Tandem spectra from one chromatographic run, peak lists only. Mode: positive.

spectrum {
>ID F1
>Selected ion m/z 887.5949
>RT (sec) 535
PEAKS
127.023 0.033
183.040 0.239
233.173 0.030
267.998 0.032
337.250 0.032
341.305 0.255
342.298 0.061
343.305 0.046
398.274 0.030
449.298 0.051
489.297 1.000
490.298 0.250
491.292 0.043
491.323 0.047
627.539 0.144
628.501 0.033
628.552 0.038
629.552 0.036
}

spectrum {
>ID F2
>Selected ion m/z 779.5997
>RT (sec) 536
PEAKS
146.979 0.080
184.074 0.384
381.299 0.118
382.297 0.030
421.292 1.000
422.297 0.236
423.299 0.045
597.476 0.053
721.486 0.036
}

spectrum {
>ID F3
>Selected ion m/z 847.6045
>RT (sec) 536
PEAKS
133.083 0.037
184.068 0.037
185.078 0.035
205.135 0.032
284.002 0.032
304.226 0.031
421.295 0.208
422.298 0.083
423.348 0.044
447.241 0.033
447.309 1.000
448.316 0.237
449.316 0.069
489.231 0.066
489.295 0.921
490.246 0.031
490.296 0.228
}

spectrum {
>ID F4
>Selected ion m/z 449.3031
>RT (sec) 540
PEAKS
85.030 0.060
98.984 0.569
149.138 0.043
154.872 0.045
155.012 1.000
156.017 0.077
183.014 0.101
183.042 0.483
184.047 0.040
205.116 0.040
447.315 0.045
}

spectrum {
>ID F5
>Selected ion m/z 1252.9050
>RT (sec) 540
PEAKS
184.073 1.000
185.079 0.051
186.070 0.065
372.186 0.050
603.534 0.074
664.023 0.065
758.594 0.051
780.563 0.052
782.568 0.222
783.552 0.089
784.521 0.116
784.580 0.643
785.583 0.246
786.599 0.874
787.613 0.302
788.554 0.054
788.627 0.066
789.546 0.058
825.486 0.050
}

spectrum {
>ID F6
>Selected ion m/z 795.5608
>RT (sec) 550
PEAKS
88.037 0.043
126.022 0.177
148.005 0.088
173.133 0.042
176.135 0.042
184.072 1.000
185.136 0.045
195.003 0.058
228.156 0.049
230.140 0.045
319.244 0.047
337.251 0.089
341.302 0.044
351.212 0.050
355.261 0.057
356.250 0.038
450.254 0.051
461.321 0.040
462.271 0.476
462.334 0.039
463.264 0.114
464.265 0.047
480.226 0.039
480.275 0.418
481.281 0.211
482.270 0.058
655.589 0.042
780.541 0.045
}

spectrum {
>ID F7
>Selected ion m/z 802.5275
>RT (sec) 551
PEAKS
125.996 0.066
126.023 0.658
128.014 0.070
143.084 0.065
148.004 0.240
159.117 0.088
164.156 0.067
184.072 1.000
185.128 0.059
215.141 0.102
223.091 0.058
231.176 0.057
279.240 0.057
300.126 0.079
319.242 0.182
337.230 0.094
338.253 0.072
353.167 0.085
355.265 0.180
425.182 0.059
447.285 0.063
447.308 0.067
450.266 0.067
461.291 0.057
462.231 0.076
462.269 0.231
463.270 0.241
480.270 0.286
481.294 0.071
485.267 0.120
502.277 0.117
503.244 0.085
520.267 0.074
782.483 0.065
800.499 0.099
802.538 0.058
}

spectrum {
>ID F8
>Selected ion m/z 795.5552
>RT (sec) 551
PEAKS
85.103 0.067
126.019 0.122
128.018 0.039
131.088 0.040
149.136 0.042
159.114 0.078
161.129 0.078
163.992 0.041
184.073 1.000
210.052 0.036
213.164 0.057
224.993 0.052
227.140 0.045
288.134 0.038
314.140 0.068
319.232 0.048
337.249 0.101
355.263 0.089
381.295 0.049
457.228 0.040
462.266 0.188
463.267 0.175
464.257 0.045
480.278 0.208
481.281 0.133
482.272 0.069
498.284 0.068
518.255 0.047
777.514 0.046
}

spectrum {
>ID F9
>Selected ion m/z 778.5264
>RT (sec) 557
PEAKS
125.992 0.051
126.022 0.822
127.018 0.052
127.029 0.057
146.983 0.080
159.114 0.111
161.132 0.086
175.112 0.055
175.145 0.075
184.073 0.862
199.146 0.069
208.063 0.161
227.141 0.061
243.169 0.087
288.119 0.078
314.129 0.076
319.240 0.082
320.236 0.065
337.252 0.477
338.253 0.084
341.305 0.095
355.263 0.304
356.209 0.051
356.260 0.127
373.271 0.057
374.269 0.055
423.302 0.094
450.264 0.068
462.267 0.705
463.262 0.210
480.188 0.056
480.276 1.000
481.282 0.296
482.275 0.053
498.297 0.061
597.490 0.076
}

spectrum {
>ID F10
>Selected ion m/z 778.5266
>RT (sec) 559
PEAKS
126.022 1.000
146.981 0.055
159.117 0.057
161.133 0.143
175.149 0.048
184.073 0.862
185.131 0.049
199.147 0.130
208.062 0.134
227.144 0.095
227.180 0.074
231.175 0.045
295.248 0.074
309.257 0.048
314.146 0.064
319.241 0.127
337.217 0.109
337.252 0.706
338.257 0.120
355.262 0.219
356.265 0.189
373.218 0.057
373.270 0.076
423.310 0.101
450.276 0.048
462.266 0.823
463.268 0.205
464.266 0.071
480.277 0.854
481.280 0.291
482.282 0.085
498.292 0.087
499.301 0.053
575.504 0.064
597.491 0.100
721.480 0.064
}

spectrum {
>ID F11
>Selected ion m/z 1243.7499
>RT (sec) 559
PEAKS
186.072 0.036
204.088 0.144
366.140 1.000
367.140 0.129
368.146 0.069
536.501 0.039
780.540 0.032
}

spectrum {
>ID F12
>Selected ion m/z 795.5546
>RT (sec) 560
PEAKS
126.022 0.967
128.018 0.086
131.086 0.046
146.984 0.059
148.004 0.085
159.115 0.122
177.129 0.058
179.144 0.063
184.049 0.113
184.073 0.568
185.074 0.111
203.136 0.053
208.065 0.100
288.132 0.065
314.154 0.078
316.160 0.049
319.242 0.147
325.252 0.057
327.261 0.056
337.253 0.380
338.262 0.100
355.259 0.287
356.249 0.071
357.261 0.048
373.277 0.105
396.320 0.068
450.260 0.055
462.269 0.897
463.274 0.236
464.277 0.063
480.211 0.081
480.277 1.000
481.283 0.479
482.226 0.044
482.276 0.081
498.284 0.177
}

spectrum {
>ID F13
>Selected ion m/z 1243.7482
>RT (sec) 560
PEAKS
186.076 0.078
204.086 0.167
366.140 1.000
367.140 0.154
368.143 0.037
449.308 0.037
480.285 0.047
528.188 0.051
780.560 0.077
}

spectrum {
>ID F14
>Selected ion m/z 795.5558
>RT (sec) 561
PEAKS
126.022 0.455
127.022 0.039
128.003 0.039
128.018 0.053
159.115 0.064
161.133 0.089
184.072 0.736
185.074 0.032
208.061 0.078
213.162 0.039
295.239 0.032
300.122 0.036
310.263 0.034
314.149 0.035
319.245 0.075
337.254 0.238
338.253 0.054
355.264 0.212
367.319 0.082
368.325 0.077
373.273 0.104
449.324 0.758
450.267 0.087
450.326 0.240
451.289 0.031
451.338 0.063
462.268 0.662
463.271 0.233
464.259 0.056
480.278 1.000
481.281 0.322
482.278 0.046
498.293 0.087
499.285 0.046
500.284 0.042
502.262 0.032
}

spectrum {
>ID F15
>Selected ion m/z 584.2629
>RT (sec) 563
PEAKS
85.067 0.042
105.070 0.055
121.101 0.078
132.106 0.046
133.093 0.080
135.115 0.081
137.139 0.048
147.117 0.104
148.110 0.044
153.124 0.050
159.117 0.064
189.162 0.044
190.136 0.046
193.160 0.045
196.110 0.046
197.134 0.043
199.168 0.041
205.194 0.042
211.087 0.083
217.197 0.119
225.080 0.045
228.185 0.046
235.204 0.092
253.142 0.043
253.209 0.043
269.105 0.102
271.101 0.050
286.098 0.054
286.132 0.359
287.123 0.045
299.140 1.000
300.144 0.307
313.275 0.044
352.234 0.054
462.211 0.041
504.348 0.041
}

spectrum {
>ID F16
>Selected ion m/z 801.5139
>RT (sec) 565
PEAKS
126.022 0.233
148.005 1.000
148.997 0.111
151.000 0.064
184.073 0.396
197.137 0.057
199.146 0.083
321.253 0.084
337.263 0.081
338.254 0.068
339.180 0.056
377.252 0.126
395.259 0.147
449.333 0.123
462.189 0.061
462.272 0.127
463.272 0.158
464.270 0.061
465.257 0.088
480.283 0.088
481.285 0.143
482.287 0.157
484.244 0.246
499.296 0.071
502.260 0.737
503.250 0.163
504.262 0.108
520.271 0.745
521.266 0.306
538.289 0.090
539.283 0.063
657.492 0.088
675.481 0.073
676.505 0.056
745.486 0.057
801.521 0.088
}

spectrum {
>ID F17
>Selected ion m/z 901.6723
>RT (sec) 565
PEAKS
104.107 0.067
109.103 0.039
120.047 0.048
184.069 0.039
185.070 0.039
186.073 0.043
268.004 0.170
283.999 0.093
341.312 0.101
447.293 0.056
449.324 0.450
450.323 0.063
475.168 0.055
475.341 1.000
476.354 0.298
477.336 0.055
480.276 0.054
500.337 0.037
582.233 0.039
601.525 0.038
603.524 0.055
625.504 0.039
627.530 0.115
628.528 0.147
878.382 0.055
880.386 0.039
}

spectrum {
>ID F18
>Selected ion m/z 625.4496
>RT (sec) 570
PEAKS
123.115 0.078
141.017 0.079
165.089 0.398
173.113 0.046
212.921 0.047
233.978 0.050
253.218 0.051
264.271 0.046
268.012 0.049
270.900 0.051
393.964 0.079
415.960 0.048
432.399 0.065
455.975 0.094
540.011 0.082
558.022 0.104
622.032 1.000
623.039 0.376
}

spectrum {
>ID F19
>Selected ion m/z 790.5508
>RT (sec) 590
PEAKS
126.025 0.034
184.072 1.000
185.075 0.114
263.240 0.031
337.245 0.057
337.273 0.047
462.272 0.034
480.272 0.103
603.534 0.131
605.546 0.033
}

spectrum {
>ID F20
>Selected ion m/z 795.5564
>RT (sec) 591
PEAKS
126.023 0.583
128.015 0.031
148.003 0.036
159.113 0.059
161.128 0.034
175.145 0.046
184.074 0.156
185.135 0.030
195.000 0.044
199.150 0.037
208.061 0.076
225.166 0.031
302.140 0.064
337.252 0.418
338.258 0.120
339.249 0.034
355.259 0.217
356.269 0.053
373.275 0.094
450.273 0.037
462.266 0.490
463.270 0.180
478.262 0.043
480.201 0.038
480.281 1.000
481.278 0.311
482.269 0.130
496.259 0.034
498.282 0.156
520.260 0.044
656.565 0.036
}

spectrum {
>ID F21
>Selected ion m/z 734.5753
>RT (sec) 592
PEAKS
86.059 0.040
135.113 0.033
184.040 0.032
184.073 0.500
185.077 0.042
252.266 0.096
264.268 0.355
265.260 0.137
272.255 0.145
282.277 0.801
283.281 0.159
284.285 0.045
300.288 0.393
301.290 0.089
314.271 0.070
318.297 0.068
344.281 0.038
506.487 0.033
518.490 0.041
536.501 0.242
537.507 0.055
554.380 0.031
554.513 1.000
555.516 0.427
556.517 0.064
572.522 0.397
573.525 0.114
574.525 0.039
}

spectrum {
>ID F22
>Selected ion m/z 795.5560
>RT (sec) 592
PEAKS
126.022 0.658
127.019 0.039
128.025 0.031
159.117 0.075
161.132 0.077
175.147 0.047
184.071 0.147
213.133 0.035
213.158 0.076
228.181 0.032
263.236 0.037
290.141 0.060
319.241 0.112
337.211 0.042
337.250 0.283
338.255 0.132
355.268 0.071
373.263 0.039
448.258 0.031
450.264 0.086
462.265 0.635
463.266 0.139
464.256 0.057
480.276 1.000
481.277 0.217
482.288 0.085
498.284 0.161
499.287 0.070
573.520 0.056
651.520 0.032
655.577 0.048
742.517 0.037
}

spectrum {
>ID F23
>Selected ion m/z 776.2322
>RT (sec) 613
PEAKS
126.022 0.070
149.047 0.076
167.056 0.091
184.075 0.061
223.061 0.402
224.069 0.063
225.042 0.156
239.093 0.051
281.049 0.100
285.007 0.239
286.010 0.060
297.081 0.167
299.061 0.580
300.064 0.114
301.059 0.063
341.015 0.113
355.018 0.044
355.070 1.000
356.067 0.328
357.067 0.241
358.069 0.045
359.030 0.324
360.028 0.192
361.022 0.086
371.097 0.339
372.098 0.160
373.093 0.104
374.049 0.037
415.039 0.052
429.090 0.259
430.088 0.098
431.083 0.056
445.116 0.093
446.120 0.049
480.280 0.049
503.098 0.050
}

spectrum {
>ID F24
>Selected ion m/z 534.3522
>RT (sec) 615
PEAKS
281.296 0.144
282.277 1.000
299.305 0.127
}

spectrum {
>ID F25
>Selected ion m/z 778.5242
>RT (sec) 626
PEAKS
83.081 0.049
124.075 0.077
125.095 0.055
132.101 0.050
142.936 0.067
146.979 0.165
147.119 0.054
161.126 0.052
163.146 0.073
171.117 0.052
184.071 1.000
185.059 0.055
200.827 0.048
223.062 0.052
224.071 0.048
226.873 0.067
229.050 0.048
240.085 0.048
256.220 0.068
266.077 0.051
284.808 0.068
302.139 0.055
337.252 0.059
355.076 0.087
480.276 0.098
591.532 0.065
597.488 0.054
599.502 0.114
}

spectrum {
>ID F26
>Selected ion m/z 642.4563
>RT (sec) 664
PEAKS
82.947 0.046
142.940 0.063
164.920 0.147
224.878 0.076
312.782 0.051
584.498 1.000
585.509 0.307
586.476 0.056
586.507 0.086
587.563 0.047
}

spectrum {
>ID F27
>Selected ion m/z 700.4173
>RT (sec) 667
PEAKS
134.995 0.061
142.936 0.072
164.908 0.069
204.916 0.051
243.930 0.049
283.028 0.049
299.067 0.053
301.063 0.049
355.070 0.060
365.976 0.049
584.498 1.000
585.500 0.340
586.499 0.125
645.371 0.045
}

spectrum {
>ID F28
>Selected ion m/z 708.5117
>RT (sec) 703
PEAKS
161.983 0.064
176.065 0.118
256.822 0.061
401.760 0.060
423.186 0.053
439.217 0.078
495.268 0.673
496.268 0.284
497.266 0.083
551.206 0.068
551.326 1.000
552.235 0.060
552.336 0.365
553.322 0.092
606.840 0.060
607.386 0.848
608.383 0.422
609.390 0.077
639.497 0.223
640.483 0.098
663.449 0.604
664.406 0.082
664.466 0.489
665.467 0.065
}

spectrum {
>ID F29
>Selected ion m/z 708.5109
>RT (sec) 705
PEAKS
439.209 0.133
495.197 0.034
495.267 0.613
496.267 0.226
551.328 0.682
552.327 0.299
553.336 0.113
607.390 1.000
608.395 0.310
609.399 0.074
639.504 0.172
640.496 0.084
663.454 0.691
664.459 0.264
665.457 0.100
708.511 0.054
}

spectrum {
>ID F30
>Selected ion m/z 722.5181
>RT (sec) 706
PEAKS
148.994 0.035
495.222 0.040
495.262 0.033
551.332 0.101
607.395 0.132
608.396 0.075
639.494 0.093
640.478 0.050
663.473 0.069
685.338 0.037
685.436 1.000
686.441 0.108
}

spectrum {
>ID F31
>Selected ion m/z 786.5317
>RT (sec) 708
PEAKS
122.096 0.348
123.093 0.311
124.088 1.000
125.071 0.072
125.092 0.118
127.096 0.055
128.104 0.052
184.071 0.397
185.071 0.051
495.264 0.068
551.324 0.111
552.331 0.097
607.375 0.129
663.472 0.087
673.523 0.057
}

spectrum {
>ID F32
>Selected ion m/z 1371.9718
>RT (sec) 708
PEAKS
222.874 0.039
663.448 0.188
664.458 0.038
708.515 1.000
708.587 0.048
709.441 0.056
709.518 0.292
710.471 0.085
710.519 0.112
}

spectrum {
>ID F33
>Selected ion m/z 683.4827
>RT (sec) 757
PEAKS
147.100 0.057
255.152 0.055
287.107 0.066
361.305 0.070
615.415 0.057
615.493 1.000
616.494 0.329
617.491 0.081
679.457 0.106
}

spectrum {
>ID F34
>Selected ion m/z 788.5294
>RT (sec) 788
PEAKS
164.008 0.050
184.072 1.000
185.076 0.115
603.537 0.103
604.541 0.060
649.523 0.030
785.587 0.030
786.615 0.048
788.522 0.068
}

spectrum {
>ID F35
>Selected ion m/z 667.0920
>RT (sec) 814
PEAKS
84.082 0.116
86.097 0.062
104.051 0.095
129.105 0.069
159.084 0.054
186.125 0.074
197.126 0.073
201.116 0.077
239.142 0.052
248.903 0.045
249.113 0.051
251.145 0.071
383.152 0.051
393.175 0.054
497.384 0.052
499.800 0.058
512.813 0.045
527.255 0.048
539.788 0.054
559.252 0.051
615.846 0.044
621.931 0.062
622.029 1.000
623.031 0.207
}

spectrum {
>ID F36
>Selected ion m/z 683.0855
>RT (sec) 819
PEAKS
116.072 0.038
120.079 0.037
129.103 0.123
149.072 0.039
159.091 0.032
176.113 0.036
201.114 0.035
224.139 0.033
229.158 0.039
255.148 0.042
263.084 0.035
288.128 0.036
304.120 0.035
311.172 0.051
325.196 0.033
335.166 0.044
406.183 0.036
509.822 0.040
516.943 0.037
531.848 0.040
540.013 0.041
599.280 0.043
622.025 1.000
623.046 0.159
}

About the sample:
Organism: Mus musculus
MS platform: maXis
This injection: background: antibiotic treated (ampicillin, vancomycin, neomycin, metronidazole); material: jejunum; extract: methanol-water (7:3); treatment: gavage of Tyrosocholic acid; method: C18 reverse phase, ESI positive, maXis Impact HD; health: healthy
Project: Antibiotic Mice All Tissue
MassIVE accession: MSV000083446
